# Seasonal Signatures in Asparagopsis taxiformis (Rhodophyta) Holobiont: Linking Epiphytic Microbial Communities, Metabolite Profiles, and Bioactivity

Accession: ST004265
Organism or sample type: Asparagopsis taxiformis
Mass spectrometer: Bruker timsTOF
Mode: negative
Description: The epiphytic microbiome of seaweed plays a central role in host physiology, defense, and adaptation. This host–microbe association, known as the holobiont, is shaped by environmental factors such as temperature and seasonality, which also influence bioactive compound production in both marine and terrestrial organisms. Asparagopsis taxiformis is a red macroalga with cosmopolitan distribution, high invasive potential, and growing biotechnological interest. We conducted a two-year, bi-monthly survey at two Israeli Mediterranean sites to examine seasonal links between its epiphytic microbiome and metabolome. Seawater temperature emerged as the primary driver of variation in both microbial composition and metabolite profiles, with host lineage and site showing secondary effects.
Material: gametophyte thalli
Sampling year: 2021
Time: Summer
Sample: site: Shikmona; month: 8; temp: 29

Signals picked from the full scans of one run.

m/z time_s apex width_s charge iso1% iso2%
513.2256 492 2.2e3 8 - - -
419.3159 492 1.9e3 5 - - -
144.9646 492 1.5e3 15 - - -
136.8770 492 1.3e3 23 - - -
455.2769 492 1.3e3 12 - - -
453.2042 494 3.4e3 11 - - -
511.2270 494 2.4e3 7 - - -
850.9555 494 2.3e3 12 - - -
236.1049 494 1.2e3 8 - - -
431.3013 495 3.0e3 8 - - -
557.1535 495 2.9e3 13 - - -
443.1409 495 2.8e3 46 - - -
479.3035 495 2.2e3 8 - - -
134.9731 495 1.5e3 43 - - -
339.2352 495 1.4e3 7 - - -
311.2590 496 2.8e3 11 - - -
583.5125 496 2.3e3 10 - - -
364.2856 496 1.5e3 5 - - -
511.3274 498 1.8e3 19 - - -
429.2468 499 3.3e3 82 - - -
790.9808 499 2.8e3 17 - - -
559.4212 499 1.6e3 9 - - -
435.2751 501 2.2e3 6 - - -
186.9263 503 3.5e3 8 - - -
627.1045 503 2.2e3 8 - - -
581.1161 503 1.9e3 5 - - -
495.3479 503 1.3e3 11 - - -
327.2728 503 1.3e3 35 - - -
445.2953 505 3.4e3 8 - - -
473.3270 505 2.3e3 23 - - -
170.8449 505 2.2e3 270 - - -
469.2368 505 1.4e3 30 - - -
609.0133 506 3.4e3 11 - - -
571.5120 507 1.8e3 6 - - -
711.4814 509 3.9e3 6 - - -
174.8410 509 2.2e3 255 - - -
271.2279 510 1.5e3 41 - - -
547.4219 510 1.4e3 7 - - -
403.2883 512 1.8e3 73 - - -
894.5242 513 3.6e3 10 1 61 44
317.2123 513 3.3e3 5 - - -
343.2673 513 3.3e3 200 - - -
433.3320 515 3.5e3 11 - - -
461.3264 515 2.5e3 15 - - -
521.3478 515 2.0e3 24 - - -
116.9725 515 1.5e3 38 - - -
669.4736 515 1.4e3 20 - - -
154.9474 516 1.9e3 76 - - -
840.5748 516 1.6e3 57 - - -
302.2206 517 3.2e3 18 - - -
526.3457 517 1.3e3 12 - - -
387.2752 520 2.3e3 8 - - -
519.3337 520 1.5e3 10 - - -
236.1045 521 1.2e3 16 - - -
525.3429 522 3.8e3 30 - - -
476.2750 522 2.0e3 48 - - -
489.2682 522 1.6e3 30 - - -
459.3111 524 3.7e3 11 - - -
339.2903 525 1.9e3 6 - - -
308.1972 525 1.1e3 14 - - -
659.0496 527 3.6e3 11 - - -
365.2183 527 2.6e3 35 - - -
437.2914 527 1.5e3 7 - - -
481.3311 528 3.3e3 9 - - -
522.3831 528 2.5e3 12 - - -
441.3007 528 2.3e3 8 - - -
866.5884 528 1.9e3 71 - - -
433.3322 528 1.9e3 6 - - -
791.5639 528 1.6e3 31 - - -
144.9647 528 1.4e3 37 - - -
350.3064 530 3.5e3 18 - - -
317.2487 530 1.9e3 6 - - -
521.2199 531 2.0e3 60 - - -
523.2168 531 1.7e3 36 - - -
683.0497 533 2.9e3 16 - - -
465.2235 533 2.6e3 57 - - -
172.9580 533 1.9e3 76 - - -
702.3298 533 1.7e3 43 - - -
475.3424 533 1.3e3 8 - - -
659.2801 534 1.6e3 13 - - -
673.2956 534 1.6e3 19 - - -
439.1712 536 3.8e3 8 - - -
525.2107 536 3.2e3 82 - - -
496.2816 536 1.9e3 37 - - -
668.3172 536 1.3e3 14 - - -
503.3377 536 1.3e3 14 - - -
411.2570 538 3.9e3 110 - - -
313.1916 538 3.8e3 9 - - -
337.2364 538 3.6e3 9 - - -
295.2259 538 3.5e3 9 - - -
355.2121 538 3.4e3 7 - - -
621.4040 538 2.7e3 9 - - -
489.3218 538 1.9e3 26 - - -
681.3199 538 1.5e3 21 - - -
161.1004 538 1.4e3 13 - - -
534.3816 539 2.1e3 15 - - -
425.3059 539 1.8e3 12 - - -
666.3022 539 1.6e3 40 - - -
332.2921 539 1.2e3 16 - - -
443.1405 539 1.1e3 13 - - -
790.5594 543 2.8e3 56 - - -
517.2902 543 1.5e3 35 - - -
425.1849 545 2.4e3 33 - - -
455.3168 545 2.4e3 7 - - -
411.1690 547 2.9e3 34 - - -
473.3261 547 2.2e3 7 - - -
755.6404 549 3.5e3 9 - - -
495.3686 549 3.3e3 13 - - -
339.2355 549 1.9e3 49 - - -
144.9647 549 1.2e3 11 - - -
410.2660 550 3.8e3 56 - - -
587.4527 550 2.9e3 7 - - -
126.9218 550 2.6e3 32 - - -
689.5185 550 2.3e3 9 - - -
783.5251 550 1.9e3 11 - - -
161.1003 550 1.3e3 9 - - -
605.1848 550 1.3e3 25 - - -
471.2238 552 2.9e3 30 - - -
124.9246 552 2.5e3 13 - - -
469.2298 552 2.0e3 82 - - -
559.2128 552 1.8e3 7 - - -
527.2068 554 1.9e3 73 - - -
491.3370 556 2.3e3 8 - - -
176.9494 556 2.1e3 108 - - -
503.3382 556 1.4e3 8 - - -
455.2716 558 3.8e3 43 - - -
491.2288 558 1.5e3 28 - - -
240.9084 558 1.3e3 15 - - -
457.3310 560 2.7e3 17 - - -
391.2620 560 2.5e3 11 - - -
365.2183 560 1.5e3 15 - - -
743.6391 560 1.3e3 13 - - -
507.2002 560 1.1e3 13 - - -
314.8941 562 1.2e3 28 - - -
299.0268 564 2.8e3 11 - - -
720.3193 564 2.0e3 13 - - -
783.4804 564 1.9e3 9 - - -
603.1883 564 1.7e3 44 - - -
793.5101 564 1.6e3 9 - - -
468.2340 564 1.5e3 15 - - -
423.4202 565 2.3e3 121 - - -
555.3902 565 1.7e3 11 - - -
127.0013 567 1.6e3 39 - - -
652.2863 569 3.8e3 11 - - -
507.3677 569 2.6e3 19 - - -
809.5389 569 2.4e3 17 - - -
488.2577 569 2.4e3 13 - - -
648.2487 569 2.1e3 8 - - -
638.2705 569 2.0e3 9 - - -
505.3524 569 1.7e3 23 - - -
236.1055 569 1.3e3 43 - - -
715.4575 571 2.0e3 15 - - -
328.2859 573 3.6e3 11 - - -
471.2716 573 2.9e3 15 - - -
734.3089 573 2.2e3 9 - - -
495.3167 573 1.7e3 45 - - -
605.4777 575 3.6e3 19 1 44 -
581.4339 575 2.1e3 17 - - -
591.4623 575 2.1e3 21 - - -
493.3501 575 2.0e3 11 - - -
475.3420 575 1.5e3 32 - - -
366.2673 575 1.3e3 17 - - -
323.2590 577 2.3e3 17 - - -
381.3732 577 1.4e3 23 - - -
653.4292 581 2.5e3 26 - - -
537.3922 581 2.1e3 25 - - -
174.8409 581 1.2e3 30 - - -
625.5585 582 2.4e3 11 - - -
563.2480 582 2.4e3 68 - - -
456.2702 582 1.8e3 30 - - -
666.3020 584 3.8e3 21 1 38 -
536.2938 584 3.3e3 17 - - -
305.0029 584 2.9e3 21 - - -
923.5936 584 2.2e3 9 - - -
783.5243 584 2.1e3 19 - - -
560.2778 584 1.7e3 13 - - -
540.2711 584 1.5e3 9 - - -
565.2456 584 1.4e3 36 - - -
441.3358 586 2.4e3 8 - - -
297.2434 586 1.5e3 56 - - -
648.2475 588 3.1e3 11 - - -
448.2416 588 3.1e3 15 - - -
345.0155 588 2.9e3 15 - - -
493.3880 588 2.6e3 9 - - -
468.2495 588 2.5e3 9 - - -
652.2852 588 2.1e3 9 - - -
457.2578 588 1.7e3 55 - - -
517.2632 588 1.7e3 51 - - -
771.4405 588 1.3e3 21 - - -
975.5804 590 3.0e3 11 1 54 -
985.6070 590 2.6e3 8 - - -
421.2808 590 2.2e3 70 - - -
528.2685 590 2.2e3 8 - - -
695.4879 592 2.8e3 13 - - -
773.4385 592 1.5e3 17 - - -
435.2963 594 2.2e3 107 - - -
523.3405 597 1.3e3 13 - - -
690.5065 599 2.2e3 55 - - -
442.2649 601 3.5e3 66 - - -
925.5646 601 3.5e3 11 1 47 46
675.4860 601 2.3e3 60 - - -
935.5929 601 2.2e3 9 - - -
294.1791 601 1.2e3 8 - - -
445.3677 603 2.2e3 9 - - -
625.5029 603 2.0e3 36 - - -
383.3163 603 1.5e3 11 - - -
397.3323 605 2.6e3 38 - - -
239.0606 605 2.1e3 19 - - -
587.2390 605 1.4e3 9 - - -
626.2706 607 3.1e3 11 - - -
481.3017 607 2.9e3 115 - - -
326.2695 607 2.3e3 11 - - -
665.4587 607 2.0e3 49 - - -
165.0407 607 1.5e3 9 - - -
676.4893 607 1.4e3 17 - - -
313.0787 609 2.3e3 8 - - -
493.3873 609 2.0e3 11 - - -
378.2959 609 1.6e3 45 - - -
562.4533 611 2.2e3 15 - - -
471.2249 611 1.2e3 23 - - -
456.2731 613 2.8e3 8 - - -
352.2050 613 1.6e3 64 - - -
718.6007 613 1.4e3 11 - - -
623.4890 613 1.4e3 19 - - -
489.3801 614 1.5e3 47 - - -
484.3048 614 1.4e3 9 - - -
889.4631 616 2.2e3 28 - - -
853.4867 616 2.0e3 28 - - -
749.5206 618 2.2e3 15 1 66 -
665.4882 618 1.6e3 40 - - -
275.0543 618 1.5e3 43 - - -
392.3113 620 3.7e3 79 - - -
405.0369 620 3.2e3 17 - - -
641.3058 620 1.4e3 15 - - -
294.1799 622 1.4e3 24 - - -
526.3123 622 1.4e3 28 - - -
236.1053 622 1.3e3 26 - - -
607.3732 622 1.3e3 30 - - -
144.9646 624 2.0e3 130 - - -
708.4070 624 1.1e3 26 - - -
680.2769 626 1.2e3 28 - - -
555.2664 628 3.3e3 115 1 48 -
915.5989 628 2.3e3 13 - - -
297.0470 629 3.3e3 8 - - -
523.3908 629 3.2e3 93 - - -
975.6237 629 2.9e3 11 1 61 -
951.5802 629 2.6e3 9 - - -
887.4641 629 2.0e3 24 - - -
851.4879 629 1.9e3 28 - - -
570.5100 631 3.5e3 11 - - -
514.8946 631 3.4e3 17 2 71 -
606.4857 631 3.4e3 13 - - -
662.3264 631 3.1e3 11 - - -
468.2341 631 2.2e3 32 - - -
699.5055 631 1.8e3 8 - - -
469.2280 633 2.2e3 40 - - -
723.4256 633 1.6e3 13 - - -
736.5291 633 1.6e3 21 - - -
509.4573 633 1.2e3 9 - - -
750.3032 635 2.9e3 13 - - -
679.3976 635 2.3e3 8 - - -
487.3642 635 1.8e3 41 - - -
347.2993 635 1.4e3 23 - - -
769.4842 637 3.8e3 121 - - -
727.4152 637 2.6e3 24 - - -
586.3619 637 2.5e3 75 - - -
323.2952 637 1.4e3 13 - - -
549.4224 639 2.3e3 93 - - -
134.8946 639 2.3e3 32 - - -
487.2682 641 3.5e3 71 - - -
345.2828 641 3.4e3 28 - - -
418.3429 641 2.7e3 89 - - -
365.2842 641 2.7e3 15 - - -
695.4744 641 2.6e3 26 - - -
523.3383 641 2.1e3 68 - - -
673.5019 641 2.1e3 22 - - -
555.3094 641 2.0e3 76 - - -
339.2358 641 1.9e3 116 - - -
357.2465 641 1.8e3 100 - - -
299.0443 643 3.7e3 120 - - -
708.2477 643 3.4e3 7 - - -
517.2818 643 3.1e3 63 - - -
659.3783 643 2.5e3 53 - - -
773.6322 643 2.1e3 58 - - -
406.2879 643 2.0e3 43 - - -
779.5765 643 1.8e3 22 - - -
615.3663 643 1.5e3 15 - - -
845.6349 644 3.8e3 45 1 63 -
647.3048 644 3.7e3 32 - - -
719.6430 644 3.6e3 17 - - -
719.6909 644 3.4e3 13 - - -
680.6186 644 3.3e3 38 1 55 -
718.9690 644 3.3e3 17 - - -
357.3192 644 3.3e3 52 - - -
717.5732 644 3.0e3 49 - - -
723.4536 644 2.9e3 92 1 60 -
443.1410 644 2.8e3 82 - - -
531.3722 644 2.8e3 71 - - -
719.9553 644 2.8e3 13 - - -
650.5124 644 2.7e3 8 - - -
629.3677 644 2.4e3 41 - - -
601.3542 644 2.4e3 70 - - -
753.5462 644 2.3e3 49 - - -
704.9608 644 2.1e3 15 - - -
757.5250 644 2.0e3 37 - - -
681.4893 644 2.0e3 48 - - -
740.6396 644 2.0e3 19 - - -
553.3108 644 1.9e3 56 - - -
657.3333 644 1.8e3 42 - - -
359.2620 644 1.8e3 55 - - -
719.7107 646 3.9e3 11 2 62 -
718.8656 646 3.7e3 15 - - -
614.5357 646 3.7e3 9 - - -
645.5127 646 3.7e3 86 - - -
718.6591 646 3.6e3 9 3 104 -
527.4464 646 3.5e3 37 - - -
719.8769 646 3.3e3 15 3 74 -
525.3100 646 3.2e3 106 - - -
719.9883 646 3.1e3 13 - - -
611.3823 646 2.9e3 43 - - -
562.4395 646 2.7e3 52 - - -
725.4993 646 2.6e3 41 - - -
704.9375 646 2.5e3 11 - - -
502.4185 646 2.5e3 66 - - -
705.0399 646 2.4e3 13 - - -
704.8814 646 2.4e3 13 - - -
704.9149 646 2.4e3 13 - - -
145.0327 646 2.3e3 82 - - -
756.5309 646 2.2e3 47 - - -
704.7426 646 2.2e3 13 3 106 -
705.0059 646 2.1e3 15 2 118 -
705.8129 646 2.1e3 9 - - -
763.5740 646 2.1e3 64 - - -
720.6023 646 1.9e3 11 - - -
669.6037 646 1.9e3 43 - - -
705.6779 646 1.9e3 11 - - -
726.6230 646 1.9e3 31 - - -
716.5232 646 1.5e3 41 - - -
719.7431 648 3.8e3 15 3 76 -
718.7302 648 3.7e3 13 3 105 -
718.8039 648 3.4e3 13 - - -
719.9104 648 3.4e3 11 2 63 -
719.1700 648 3.3e3 13 3 122 -
232.9250 648 2.8e3 19 - - -
618.2797 648 2.7e3 13 - - -
719.4490 648 2.6e3 13 3 132 -
779.5159 648 2.5e3 32 - - -
705.0988 648 2.5e3 8 - - -
704.8114 648 2.2e3 11 3 117 -
762.5747 648 2.2e3 74 - - -
569.2820 648 2.2e3 50 - - -
755.4253 648 2.1e3 40 - - -
705.1717 648 2.1e3 11 3 120 -
705.7485 648 2.1e3 11 - - -
696.6130 648 1.9e3 8 - - -
691.5195 648 1.9e3 87 - - -
121.0296 648 1.9e3 26 - - -
738.4725 648 1.8e3 44 - - -
313.1131 648 1.8e3 49 - - -
737.5608 648 1.7e3 51 - - -
765.5547 648 1.7e3 31 - - -
720.4728 648 1.7e3 9 - - -
199.1701 648 1.6e3 84 - - -
480.3071 648 1.6e3 46 - - -
692.5720 650 2.3e3 17 - - -
625.3973 650 2.1e3 61 - - -
779.5689 650 1.7e3 13 - - -
761.5733 652 2.5e3 76 - - -
611.4520 652 2.1e3 15 - - -
479.3044 654 3.8e3 54 - - -
621.4768 654 3.8e3 26 - - -
421.1483 654 2.9e3 98 - - -
253.0931 654 2.2e3 82 - - -
174.0771 654 1.9e3 19 - - -
540.3280 654 1.9e3 52 - - -
715.4183 654 1.9e3 9 - - -
311.1170 656 2.9e3 88 - - -
837.4927 656 1.9e3 9 - - -
774.6321 656 1.6e3 30 - - -
734.4339 656 1.3e3 20 - - -
363.1845 658 3.1e3 108 - - -
510.2624 658 3.1e3 118 - - -
709.4889 658 3.0e3 25 - - -
580.3035 658 2.2e3 7 - - -
749.5411 658 1.9e3 26 - - -
179.0377 658 1.6e3 22 - - -
487.4000 658 1.5e3 24 - - -
556.2694 658 1.3e3 21 - - -
352.2048 658 1.3e3 22 - - -
365.2180 660 3.1e3 59 - - -
425.1849 660 2.8e3 60 - - -
214.8347 660 2.7e3 43 - - -
174.8408 660 2.4e3 64 - - -
463.8780 660 2.3e3 13 2 72 -
511.2594 660 2.1e3 120 - - -
433.2630 660 1.9e3 98 - - -
221.1545 660 1.6e3 27 - - -
799.6475 660 1.5e3 11 - - -
607.3725 660 1.5e3 17 - - -
488.2690 660 1.3e3 15 - - -
